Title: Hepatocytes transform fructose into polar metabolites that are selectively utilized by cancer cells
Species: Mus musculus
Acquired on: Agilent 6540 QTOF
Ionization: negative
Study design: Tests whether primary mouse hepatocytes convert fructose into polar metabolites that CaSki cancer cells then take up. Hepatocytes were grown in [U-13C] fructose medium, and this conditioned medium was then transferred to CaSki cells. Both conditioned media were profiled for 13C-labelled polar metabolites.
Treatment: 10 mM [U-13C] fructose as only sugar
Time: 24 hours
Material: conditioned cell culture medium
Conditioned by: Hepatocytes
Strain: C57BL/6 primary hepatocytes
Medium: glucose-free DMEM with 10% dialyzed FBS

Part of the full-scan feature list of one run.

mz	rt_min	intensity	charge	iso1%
61.058	1.62	9.9e2	-	-
236.936	1.62	9.0e2	-	-
454.358	1.62	8.5e2	-	-
585.804	1.62	8.0e2	-	-
590.820	1.62	8.0e2	-	-
825.063	1.64	1.8e3	-	-
194.874	1.64	1.7e3	-	-
931.016	1.64	1.4e3	-	-
258.916	1.64	1.4e3	-	-
343.900	1.64	1.2e3	-	-
393.870	1.64	1.1e3	-	-
214.836	1.64	1.1e3	-	-
813.742	1.64	9.8e2	-	-
838.390	1.64	9.5e2	-	-
203.992	1.64	8.6e2	-	-
419.841	1.64	7.7e2	-	-
165.979	1.64	7.1e2	-	-
732.432	1.64	7.0e2	-	-
470.839	1.64	7.0e2	-	-
105.938	1.65	2.2e3	-	-
250.945	1.65	1.5e3	-	-
196.869	1.65	1.4e3	-	-
548.835	1.65	1.4e3	-	-
212.837	1.65	9.8e2	-	-
273.927	1.65	9.2e2	-	-
123.998	1.67	2.9e3	-	-
898.711	1.67	1.2e3	-	-
792.752	1.67	1.2e3	-	-
719.087	1.67	1.2e3	-	-
237.934	1.67	1.2e3	-	-
860.379	1.67	1.1e3	-	-
273.931	1.67	9.3e2	-	-
944.369	1.67	7.9e2	-	-
601.803	1.67	7.4e2	-	-
864.729	1.69	2.9e3	-	-
346.877	1.69	1.7e3	-	-
328.906	1.69	1.7e3	-	-
772.751	1.69	1.5e3	-	-
696.775	1.69	1.3e3	-	-
580.818	1.69	1.3e3	-	-
